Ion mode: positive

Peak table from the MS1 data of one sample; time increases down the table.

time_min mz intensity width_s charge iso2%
6.34 431.144 1.7e1 4 - -
6.35 613.162 5.5e1 4 1 -
6.36 612.175 3.4e1 3 - -
6.36 594.168 1.7e1 4 - -
6.37 670.182 3.3e1 4 - -
6.37 475.132 1.8e1 4 - -
6.38 478.155 5.0e1 3 - -
6.38 186.959 4.4e1 14 - -
6.38 515.117 3.3e1 5 - -
6.38 442.266 4.4e1 4 - -
6.39 141.964 4.0e1 4 - -
6.39 798.259 1.9e1 4 - -
6.40 141.962 4.3e1 15 - -
6.42 556.162 3.9e1 4 - -
6.42 817.203 2.4e1 5 - -
6.42 115.967 2.2e1 7 - -
6.43 778.231 5.1e1 4 1 -
6.43 177.059 2.9e1 5 - -
6.43 824.293 2.2e1 4 - -
6.44 804.221 1.6e1 4 - -
6.46 169.981 2.2e1 7 - -
6.49 729.205 6.5e1 4 - -
6.50 166.086 2.2e1 3 - -
6.51 154.997 1.8e1 11 - -
6.53 111.984 3.0e1 13 - -
6.54 759.225 1.5e1 3 - -
6.56 846.454 2.0e1 4 - -
6.57 130.968 6.9e1 77 - -
6.57 169.983 1.8e1 6 - -
6.63 182.981 1.8e1 5 - -
6.66 186.960 4.7e1 9 - -
6.68 169.980 2.1e1 8 - -
6.70 110.018 2.2e1 13 - -
6.71 186.956 3.7e1 5 - -
6.75 112.017 3.2e1 48 - -
6.76 154.995 2.3e1 5 - -
6.78 557.163 2.3e1 4 - -
6.78 803.245 1.9e1 4 - -
6.78 171.992 1.6e1 8 - -
6.80 100.508 1.6e1 6 - -
6.82 821.253 1.8e1 4 - -
6.83 356.097 1.9e1 3 - -
6.84 285.168 4.7e1 3 - -
6.84 169.978 1.9e1 5 - -
6.85 128.953 6.4e1 35 1 -
6.90 128.953 5.8e1 4 - -
6.90 111.984 2.4e1 5 - -
6.91 110.019 2.0e1 27 - -
6.93 114.974 1.7e1 5 - -
6.93 115.965 1.6e1 5 - -
6.94 159.966 1.8e1 5 - -
6.94 169.977 1.7e1 6 - -
6.95 154.990 2.1e1 6 - -
6.98 847.239 1.6e1 4 - -
6.98 169.981 2.4e1 11 - -
6.98 115.969 2.0e1 6 - -
6.99 285.167 3.0e1 4 - -
7.02 349.202 2.4e1 5 - -
7.02 273.190 1.6e1 5 - -
7.03 139.992 1.8e1 18 - -
7.04 557.166 4.1e1 5 - -
7.04 154.995 2.0e1 3 - -
7.05 497.145 6.5e1 5 1 -
7.05 128.954 6.0e1 9 - -
7.06 154.988 2.4e1 4 - -
7.06 112.014 2.1e1 3 - -
7.07 141.961 4.7e1 37 - -
7.09 330.077 3.3e1 4 - -
7.09 114.969 1.5e1 5 - -
7.11 714.068 5.7e1 3 1 -
7.11 430.003 2.1e1 5 - -
7.11 426.031 1.8e1 6 - -
7.12 111.986 2.8e1 19 - -
7.13 386.161 1.8e1 8 - -
7.15 374.290 3.8e1 7 - -
7.15 1094.505 2.0e1 3 - -
7.15 763.277 1.4e1 2 - -
7.15 908.289 3.0e1 3 - -
7.16 360.276 5.3e1 8 - -
7.16 267.068 4.7e1 5 1 -
7.16 475.344 1.9e1 5 - -
7.16 107.085 1.6e1 6 - -
7.17 133.102 3.9e1 5 - -
7.17 362.135 2.2e1 5 - -
7.17 586.411 1.6e1 5 - -
7.18 708.373 6.4e1 5 - -
7.18 709.378 5.4e1 4 - -
7.18 346.264 4.5e1 4 - -
7.18 167.148 2.5e1 5 - -
7.18 382.148 2.3e1 3 - -
7.18 733.342 1.7e1 6 - -
7.18 813.312 1.7e1 5 - -
7.18 258.202 1.6e1 6 - -
7.18 586.420 1.6e1 5 - -
7.18 223.132 1.5e1 4 - -
7.18 125.099 1.5e1 3 - -
7.19 1091.512 6.7e1 3 1 -
7.19 311.223 5.9e1 5 1 -
7.19 346.259 4.7e1 6 1 -
7.19 692.358 4.7e1 3 1 -
7.19 717.370 3.5e1 5 - -
7.19 171.105 2.9e1 4 - -
7.19 1096.508 1.9e1 4 - -
7.20 307.091 5.8e1 6 - -
7.20 301.073 4.9e1 5 - -
7.20 695.395 4.1e1 4 - -
7.20 135.120 3.5e1 4 - -
7.20 239.181 2.7e1 6 - -
7.20 265.220 2.6e1 5 - -
7.20 366.136 2.3e1 3 - -
7.20 1095.532 1.7e1 3 - -
7.20 387.153 4.1e1 7 1 -
7.22 557.168 3.0e1 6 - -
7.23 557.160 4.1e1 7 - -
7.23 498.145 1.8e1 6 - -
7.24 113.964 6.3e1 8 - -
7.24 498.154 2.7e1 5 - -
7.25 139.992 1.9e1 4 - -
7.26 497.141 6.2e1 7 - -
7.26 141.962 4.6e1 18 - -
7.26 154.993 2.0e1 6 - -
7.27 100.508 1.6e1 9 - -
7.31 130.968 6.3e1 24 1 -
7.31 154.989 1.8e1 7 - -
7.32 659.144 2.0e1 7 - -
7.33 115.966 2.5e1 24 - -
7.33 171.996 1.6e1 4 - -
7.34 128.954 5.5e1 18 - -
7.36 112.017 3.5e1 25 - -
7.37 145.930 1.5e1 5 - -
7.41 111.984 3.0e1 18 - -
7.42 110.017 1.7e1 5 - -
7.42 226.181 2.4e1 6 - -
7.43 113.965 6.9e1 16 - -
7.43 473.133 3.1e1 7 1 -
7.43 432.107 3.0e1 5 - -
7.43 169.982 2.6e1 5 - -
7.43 396.220 2.6e1 6 - -
7.43 127.041 2.4e1 5 - -
7.44 396.230 3.3e1 6 - -
7.45 111.989 2.0e1 11 - -
7.48 186.959 5.7e1 18 - -
7.48 154.989 2.0e1 6 - -
7.51 141.958 5.3e1 4 - -
7.52 113.965 6.3e1 8 - -
7.52 323.086 5.0e1 8 - -
7.53 285.065 2.5e1 4 - -
7.53 331.077 1.6e1 4 - -
7.54 363.301 1.5e1 4 - -
7.55 615.315 5.1e1 5 - -
7.55 186.961 3.3e1 12 - -
7.55 169.986 1.5e1 3 - -
7.56 386.174 2.3e1 4 - -
7.56 617.307 2.0e1 3 - -
7.56 494.190 1.9e1 3 - -
7.57 251.128 3.4e1 6 - -
7.57 279.096 2.4e1 4 - -
7.57 123.118 1.9e1 8 - -
7.57 996.453 1.8e1 4 - -
7.57 995.459 1.7e1 2 - -
7.57 107.086 1.6e1 5 - -
7.60 121.101 1.6e1 9 - -
7.61 177.129 6.9e1 7 - -
7.61 713.403 4.7e1 4 - -
7.61 720.403 4.3e1 4 - -
7.61 135.119 3.4e1 9 - -
7.61 1100.555 3.0e1 4 - -
7.61 313.242 2.4e1 5 - -
7.61 726.392 1.6e1 2 - -
7.62 159.119 6.6e1 7 1 -
7.62 712.403 5.2e1 6 - -
7.62 369.200 4.1e1 8 1 -
7.62 489.358 4.0e1 5 - -
7.62 133.101 4.0e1 7 - -
7.62 348.274 3.6e1 6 - -
7.62 426.176 3.4e1 8 - -
7.62 607.457 3.3e1 6 - -
7.62 125.098 1.6e1 5 - -
7.63 196.146 5.4e1 5 - -
7.63 362.293 5.2e1 5 - -
7.63 267.070 5.0e1 6 - -
7.63 713.414 4.2e1 6 - -
7.63 135.117 3.8e1 4 - -
7.63 389.162 3.7e1 7 - -
7.63 696.399 2.5e1 4 - -
7.64 736.378 3.2e1 6 - -
7.64 151.115 2.5e1 6 - -
7.64 779.302 1.7e1 5 - -
7.64 376.309 2.5e1 3 - -
7.65 599.316 4.4e1 4 1 -
7.67 496.217 2.6e1 3 - -
7.67 323.081 2.3e1 3 - -
7.70 110.017 2.2e1 5 - -
7.70 198.154 1.7e1 4 - -
7.71 227.128 3.2e1 6 - -
7.71 105.069 1.8e1 5 - -
7.72 237.146 4.8e1 6 - -
7.73 271.085 7.1e1 7 - -
7.73 162.139 4.0e1 5 - -
7.73 273.080 3.2e1 6 - -
7.73 119.085 3.0e1 3 - -
7.73 310.098 2.2e1 3 - -
7.73 135.117 2.1e1 7 - -
7.73 137.098 1.6e1 4 - -
7.73 115.966 1.5e1 9 - -
7.75 137.132 3.1e1 4 - -
7.75 105.073 1.7e1 4 - -
7.75 309.102 1.4e1 6 - -
7.77 186.956 4.4e1 5 - -
7.81 182.979 2.0e1 5 - -
7.81 186.960 4.7e1 10 - -
7.81 293.219 1.9e1 3 - -
7.83 154.990 3.0e1 13 - -
7.87 293.211 2.0e1 3 - -
7.91 487.216 1.5e1 4 - -
7.92 552.330 2.2e1 5 - -
7.94 128.953 6.1e1 23 - -
7.97 141.962 4.7e1 20 - -
7.99 169.979 2.1e1 24 - -
8.00 186.958 5.3e1 4 - -
8.01 171.999 1.8e1 6 - -
8.02 113.965 6.6e1 25 - -
8.06 154.994 2.7e1 5 - -
8.07 128.953 5.7e1 72 - -
8.09 557.159 2.8e1 6 - -
8.09 139.991 1.5e1 7 - -
8.14 159.969 1.5e1 15 - -
8.17 149.023 2.3e1 6 1 -
8.17 154.993 1.9e1 5 - -
8.21 113.965 6.9e1 102 - -
8.21 111.985 2.8e1 35 - -
8.23 171.994 1.5e1 14 - -
8.25 139.988 1.7e1 8 - -
8.27 110.019 2.5e1 35 - -
8.30 100.509 2.1e1 14 - -
8.32 115.967 2.1e1 22 - -
8.33 228.201 1.5e1 7 - -
8.35 275.205 1.5e1 4 - -
8.36 169.979 1.9e1 8 - -
8.39 182.974 1.8e1 5 - -
8.39 158.004 1.5e1 6 - -
8.42 111.983 2.5e1 5 - -
8.43 110.019 2.8e1 11 - -
8.46 141.964 5.7e1 5 - -
8.46 169.980 1.5e1 9 - -
8.47 497.320 2.5e1 4 1 -
8.47 143.963 1.5e1 4 - -
8.51 186.965 4.4e1 6 - -
8.51 154.989 2.9e1 13 - -
8.52 139.987 2.4e1 11 - -
8.52 265.109 3.1e1 7 - -
8.55 497.311 2.1e1 8 - -
8.60 141.963 4.8e1 11 - -
8.60 182.983 2.0e1 4 - -
8.60 184.985 1.9e1 6 - -
8.60 159.965 1.8e1 4 - -
8.61 111.985 2.2e1 12 - -
8.62 503.253 1.8e1 3 - -
8.63 139.995 1.9e1 4 - -
8.64 154.996 2.5e1 7 - -
8.64 169.979 1.9e1 8 - -
8.64 291.202 1.9e1 3 - -
8.68 265.107 4.3e1 7 - -
8.68 141.959 4.2e1 15 - -
8.70 536.334 2.2e1 9 - -
8.72 518.326 1.6e1 6 - -
8.73 241.888 2.1e1 10 - -
8.74 139.990 2.3e1 21 - -
8.76 169.977 2.1e1 5 - -
8.76 258.891 1.6e1 4 - -
8.78 186.961 5.1e1 9 - -
8.81 143.958 1.5e1 7 - -
8.82 154.992 2.9e1 15 - -
8.83 100.509 2.3e1 17 - -
8.85 184.989 1.5e1 6 - -
8.85 111.983 2.5e1 20 - -
8.86 536.334 3.3e1 7 1 -
8.86 476.279 1.7e1 3 - -
8.87 141.961 5.3e1 43 - -
8.88 257.190 1.6e1 9 - -
8.90 333.208 3.4e1 5 - -
8.96 139.987 2.6e1 8 - -
8.97 130.968 5.4e1 40 - -
9.01 186.961 4.6e1 5 - -
9.07 827.286 3.0e1 6 - -
9.08 440.091 1.5e1 4 - -
9.09 426.140 1.7e1 4 - -
9.10 405.215 4.3e1 6 - -
9.10 147.068 2.2e1 8 - -
9.10 139.991 1.6e1 3 - -
9.11 369.172 4.5e1 3 - -
9.11 366.047 2.6e1 3 - -
9.11 827.266 2.6e1 4 1 -
9.12 281.102 5.1e1 10 1 -
9.12 489.240 3.4e1 4 - -
9.12 487.103 3.3e1 9 - -
9.12 288.288 2.7e1 7 - -
9.12 425.138 6.5e1 12 - -
9.12 321.046 1.9e1 8 - -
9.12 156.978 1.8e1 5 - -
9.13 440.098 1.8e1 6 - -
9.14 111.518 1.6e1 5 - -
9.18 288.293 2.4e1 4 - -
9.18 158.005 1.6e1 8 - -
9.19 139.991 2.9e1 7 - -
9.19 154.993 2.0e1 7 - -
9.20 489.109 2.3e1 4 - -
9.20 100.507 2.2e1 6 - -
9.20 111.982 2.0e1 9 - -
9.21 433.245 6.6e1 8 1 -
9.21 111.521 1.6e1 13 - -
9.23 169.984 1.7e1 4 - -
9.23 267.125 5.5e1 4 - -
9.23 486.099 3.9e1 2 - -
9.29 110.018 2.9e1 30 - -
9.32 288.293 1.7e1 3 - -
9.33 186.959 4.8e1 9 - -
9.34 111.983 2.1e1 4 - -
9.34 275.199 1.9e1 3 - -
9.38 139.992 2.3e1 7 - -
9.41 111.985 2.3e1 5 - -
9.42 115.967 2.5e1 18 - -
9.45 111.981 1.6e1 5 - -
9.50 111.985 3.1e1 5 - -
9.55 186.960 4.9e1 11 - -
9.55 141.962 4.8e1 24 - -
9.55 139.993 2.7e1 14 - -
9.56 154.992 2.5e1 16 - -
9.56 184.986 2.2e1 16 - -
9.58 143.961 1.7e1 6 - -
9.59 111.982 2.3e1 8 - -
9.60 130.968 5.3e1 22 - -
9.61 169.979 1.5e1 20 - -
9.66 143.964 1.7e1 7 - -
9.68 128.951 4.3e1 7 - -
9.69 115.964 2.6e1 5 - -
9.71 333.205 2.6e1 8 - -
9.75 130.970 3.9e1 5 - -
9.78 143.963 1.7e1 7 - -
9.79 111.984 2.2e1 20 - -
9.79 100.511 2.1e1 4 - -
9.81 128.953 4.5e1 21 - -
9.81 275.204 3.0e1 8 - -
9.82 139.990 3.1e1 10 - -
9.83 113.015 1.6e1 11 - -
9.84 333.207 2.7e1 7 - -
9.86 186.960 4.3e1 12 - -
9.86 293.214 1.8e1 9 - -
9.88 183.084 5.4e1 9 - -
9.88 113.966 5.3e1 13 - -
9.89 130.968 4.8e1 19 - -
9.94 139.989 3.0e1 8 - -
9.96 186.960 4.2e1 10 - -
9.96 111.519 2.0e1 28 - -
10.00 169.982 1.5e1 12 - -
10.00 183.080 2.9e1 4 - -
10.01 115.967 2.5e1 19 - -
10.02 446.257 4.4e1 8 - -
10.02 182.983 2.3e1 6 - -
10.03 139.992 3.0e1 3 - -
10.03 437.194 2.6e1 10 - -
10.03 318.302 1.6e1 5 - -
10.04 416.220 2.1e1 7 - -
10.05 461.275 2.2e1 6 - -
10.05 169.986 1.6e1 5 - -
10.07 128.951 4.5e1 10 - -
10.08 415.213 7.1e1 7 - -
10.09 111.984 2.4e1 10 - -
10.09 111.519 1.7e1 5 - -
10.11 139.990 2.9e1 7 - -
10.11 143.959 1.6e1 5 - -
10.11 241.885 1.7e1 6 - -
10.12 141.962 4.9e1 18 - -
10.12 338.245 2.1e1 5 - -
10.13 154.990 2.3e1 3 - -
10.13 184.987 1.8e1 6 - -
10.14 186.959 4.4e1 4 - -
10.15 110.018 3.2e1 37 - -
10.16 143.963 2.0e1 8 - -
10.16 241.888 1.5e1 11 - -
10.20 128.955 4.5e1 15 - -
10.21 113.965 5.2e1 35 - -
10.21 130.968 2.7e1 3 - -
10.22 100.508 2.8e1 47 - -
10.24 706.826 6.3e1 7 - -
10.24 702.356 4.9e1 5 - -
10.24 460.268 3.5e1 5 - -
10.24 366.652 3.4e1 6 - -
10.24 135.119 3.2e1 11 - -
10.24 516.329 2.6e1 6 - -
10.24 1407.652 2.5e1 4 - -
10.25 733.292 4.9e1 6 - -
10.25 1043.018 3.6e1 7 2 -
10.25 703.338 2.6e1 3 - -
10.25 779.305 2.4e1 6 - -
10.25 573.241 2.3e1 11 - -
10.26 367.649 6.5e1 10 - -
10.26 346.297 6.0e1 13 - -
10.26 673.309 3.3e1 6 - -
10.26 633.288 2.9e1 5 - -
